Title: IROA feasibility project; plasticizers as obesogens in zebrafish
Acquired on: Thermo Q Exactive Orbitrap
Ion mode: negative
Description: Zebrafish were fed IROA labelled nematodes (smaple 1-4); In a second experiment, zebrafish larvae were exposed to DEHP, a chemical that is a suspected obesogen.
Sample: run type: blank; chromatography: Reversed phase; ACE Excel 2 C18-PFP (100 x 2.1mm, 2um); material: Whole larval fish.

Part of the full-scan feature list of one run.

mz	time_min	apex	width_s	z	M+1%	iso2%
416.064	1.85	5.1e4	3	-	-	-
637.099	1.85	5.0e4	2	-	-	-
115.022	1.85	4.6e4	4	-	-	-
529.047	1.85	4.3e4	3	-	-	-
296.964	1.85	3.1e4	3	-	-	-
461.032	1.85	2.6e4	3	-	-	-
134.036	1.85	1.5e5	4	-	-	-
225.031	1.85	1.5e5	4	-	-	-
433.035	1.85	1.3e5	3	-	-	-
439.050	1.85	1.3e5	3	-	-	-
196.749	1.85	8.7e4	1	-	-	-
287.009	1.85	8.7e4	5	-	-	-
523.030	1.85	7.6e4	3	-	-	-
88.899	1.85	7.2e4	2	-	-	-
337.011	1.85	5.6e4	4	-	-	-
419.074	1.85	3.2e4	3	-	-	-
439.003	1.85	3.1e4	1	-	-	-
308.014	1.85	2.4e4	3	-	-	-
256.996	1.85	2.4e4	2	-	-	-
89.042	1.86	1.1e5	3	-	-	-
455.017	1.86	5.5e4	3	-	-	-
653.066	1.86	3.6e4	3	-	-	-
403.072	1.86	2.8e4	1	-	-	-
91.006	1.86	1.4e4	2	-	-	-
324.982	1.86	1.1e5	5	-	-	-
195.034	1.86	1.9e4	4	-	-	-
161.019	1.86	1.4e4	3	-	-	-
176.936	1.86	6.1e4	348	-	-	-
348.980	1.86	3.6e4	5	-	-	-
411.050	1.86	2.4e4	2	-	-	-
223.036	1.87	1.4e5	5	-	-	-
330.999	1.87	8.2e4	5	-	-	-
259.875	1.88	2.4e4	1	-	-	-
355.022	1.88	1.3e4	5	-	-	-
328.992	1.88	3.3e4	5	-	-	-
392.969	1.89	1.8e4	5	-	-	-
100.988	1.89	5.3e4	2	-	-	-
301.012	1.89	5.0e4	6	-	-	-
278.980	1.89	2.9e4	6	-	-	-
89.075	1.90	1.1e5	1	-	-	-
88.899	1.90	1.0e5	2	-	-	-
160.842	1.90	1.9e4	2	-	-	-
219.892	1.90	1.3e4	2	-	-	-
219.949	1.91	1.5e4	3	-	-	-
160.918	1.91	1.4e4	4	-	-	-
89.011	1.92	7.9e4	1	-	-	-
170.942	1.92	2.2e4	3	-	-	-
88.965	1.92	1.3e5	3	-	-	-
204.980	1.92	3.3e4	19	-	-	-
308.915	1.93	1.7e4	2	-	-	-
98.024	1.93	1.6e4	5	-	-	-
162.839	1.93	2.5e4	4	-	-	-
246.944	1.93	1.9e4	1	-	-	-
298.916	1.93	1.6e4	2	-	-	-
136.932	1.93	1.7e4	2	-	-	-
102.019	1.93	1.3e4	3	-	-	-
100.988	1.94	5.4e4	2	-	-	-
162.989	1.94	1.3e4	2	-	-	-
173.046	1.94	7.2e4	3	-	-	-
88.901	1.94	5.8e4	4	-	-	-
132.995	1.94	2.4e4	8	-	-	-
260.125	1.94	2.3e4	3	-	-	-
231.978	1.94	1.7e4	1	-	-	-
89.076	1.95	4.8e4	1	-	-	-
152.978	1.95	2.4e4	14	-	-	-
252.107	1.95	1.7e4	1	-	-	-
78.958	1.95	1.5e4	4	-	-	-
222.947	1.96	2.0e4	4	-	-	-
184.970	1.97	1.4e4	1	-	-	-
127.015	1.97	1.4e4	2	-	-	-
137.036	1.97	3.3e4	3	-	-	-
89.075	1.98	1.0e5	1	-	-	-
139.051	1.98	1.7e4	1	-	-	-
88.899	1.98	9.9e4	4	-	-	-
330.922	1.98	1.5e4	1	-	-	-
100.988	1.99	5.0e4	5	-	-	-
263.939	1.99	1.4e4	4	-	-	-
121.030	2.00	1.9e4	4	-	-	-
96.960	2.00	1.0e5	2	-	-	-
222.936	2.00	1.7e4	2	-	-	-
219.893	2.00	1.8e4	1	-	-	-
246.944	2.02	1.7e4	3	-	-	-
146.009	2.02	1.3e4	2	-	-	-
88.965	2.02	1.1e5	3	-	-	-
117.019	2.02	1.9e4	2	-	-	-
248.960	2.03	2.0e4	4	-	-	-
88.899	2.05	9.2e4	1	-	-	-
308.930	2.05	1.4e4	3	-	-	-
211.981	2.05	1.3e4	1	-	-	-
374.911	2.06	1.6e4	2	-	-	-
156.962	2.06	1.6e4	7	-	-	-
340.936	2.06	1.5e4	1	-	-	-
189.999	2.06	1.4e4	4	-	-	-
100.988	2.07	4.9e4	3	-	-	-
103.040	2.07	4.8e4	3	-	-	-
89.075	2.08	1.3e5	3	-	-	-
328.907	2.08	1.9e4	2	-	-	-
150.962	2.08	1.5e4	3	-	-	-
88.901	2.09	8.9e4	2	-	-	-
144.976	2.09	1.8e4	3	-	-	-
92.928	2.09	2.2e4	6	-	-	-
304.914	2.09	2.4e4	5	-	-	-
208.917	2.09	1.9e4	6	-	-	-
111.973	2.10	1.6e4	4	-	-	-
238.878	2.10	1.5e4	4	-	-	-
286.934	2.10	1.3e4	4	-	-	-
198.894	2.11	1.5e4	2	-	-	-
178.949	2.12	2.0e4	10	-	-	-
302.899	2.12	1.7e4	1	-	-	-
344.879	2.13	1.7e4	4	-	-	-
148.944	2.14	1.9e4	4	-	-	-
246.944	2.15	1.7e4	2	-	-	-
88.899	2.15	1.2e5	3	-	-	-
166.924	2.15	2.5e4	9	-	-	-
310.931	2.15	1.5e4	6	-	-	-
88.901	2.16	1.0e5	2	-	-	-
104.953	2.16	2.6e4	22	-	-	-
100.988	2.17	4.9e4	4	-	-	-
318.829	2.17	1.3e4	7	-	-	-
136.932	2.18	1.3e4	2	-	-	-
88.965	2.19	1.2e5	3	-	-	-
88.899	2.19	8.1e4	1	-	-	-
100.988	2.19	4.9e4	2	-	-	-
248.960	2.19	1.6e4	2	-	-	-
290.947	2.19	1.5e4	2	-	-	-
147.030	2.20	9.2e4	3	-	-	-
176.961	2.20	1.7e4	2	-	-	-
89.075	2.20	8.8e4	2	-	-	-
103.040	2.22	3.0e4	7	-	-	-
101.007	2.22	1.7e4	3	-	-	-
162.839	2.23	1.8e4	4	-	-	-
100.988	2.24	4.7e4	1	-	-	-
259.876	2.24	2.0e4	3	-	-	-
211.002	2.24	1.9e4	2	-	-	-
230.114	2.24	2.7e4	3	-	-	-
312.895	2.24	2.3e4	3	-	-	-
89.075	2.25	1.2e5	2	-	-	-
120.029	2.25	4.6e4	3	-	-	-
123.037	2.25	2.3e4	1	-	-	-
160.842	2.25	2.3e4	6	-	-	-
204.986	2.25	2.1e4	2	-	-	-
103.022	2.25	2.0e4	3	-	-	-
178.991	2.25	1.4e4	3	-	-	-
88.899	2.25	1.0e5	2	-	-	-
88.901	2.25	8.6e4	2	-	-	-
76.039	2.25	4.7e4	4	-	-	-
233.010	2.25	4.4e4	4	-	-	-
208.947	2.26	2.1e4	4	-	-	-
143.014	2.26	1.9e4	3	-	-	-
94.924	2.26	1.4e4	2	-	-	-
189.020	2.26	5.0e4	4	-	-	-
222.096	2.26	1.4e4	3	-	-	-
263.939	2.26	1.3e4	3	-	-	-
88.964	2.27	1.2e5	2	-	-	-
111.973	2.27	1.8e4	2	-	-	-
178.884	2.27	1.4e4	5	-	-	-
100.988	2.28	4.4e4	1	-	-	-
89.010	2.28	1.2e5	10	-	-	-
186.965	2.28	6.7e4	309	-	-	-
340.938	2.31	1.7e4	1	-	-	-
208.917	2.32	1.9e4	6	-	-	-
88.965	2.32	1.3e5	8	-	-	-
100.988	2.32	4.7e4	2	-	-	-
268.953	2.32	2.0e4	5	-	-	-
132.030	2.33	2.2e4	12	-	-	-
530.879	2.33	1.9e4	9	-	-	-
322.898	2.34	4.0e4	142	-	-	-
170.942	2.34	2.2e4	9	-	-	-
140.986	2.35	2.2e4	1	-	-	-
263.939	2.35	1.3e4	2	-	-	-
100.988	2.35	4.9e4	2	-	-	-
352.930	2.36	1.4e4	2	-	-	-
196.941	2.36	1.4e4	2	-	-	-
256.902	2.36	1.3e4	2	-	-	-
144.975	2.36	1.9e4	2	-	-	-
226.928	2.37	1.6e4	2	-	-	-
231.932	2.37	1.5e4	5	-	-	-
328.907	2.37	1.8e4	3	-	-	-
536.897	2.37	1.5e4	11	-	-	-
88.902	2.38	6.0e4	2	-	-	-
78.958	2.38	1.6e4	1	-	-	-
344.880	2.38	1.5e4	1	-	-	-
232.914	2.38	1.4e4	3	-	-	-
146.946	2.38	4.2e4	148	-	-	-
248.960	2.38	1.9e4	2	-	-	-
259.876	2.39	2.4e4	3	-	-	-
89.075	2.40	1.4e5	3	-	-	-
238.877	2.40	1.7e4	2	-	-	-
88.899	2.40	1.3e5	3	-	-	-
98.024	2.40	1.7e4	1	-	-	-
100.988	2.41	5.0e4	3	-	-	-
92.007	2.41	5.4e4	8	-	-	-
208.947	2.41	1.9e4	10	-	-	-
310.931	2.42	1.4e4	2	-	-	-
259.876	2.44	1.9e4	3	-	-	-
144.923	2.44	1.8e4	2	-	-	-
89.010	2.44	1.3e5	8	-	-	-
219.893	2.46	1.6e4	2	-	-	-
88.901	2.46	4.8e4	3	-	-	-
80.974	2.47	4.4e4	98	-	-	-
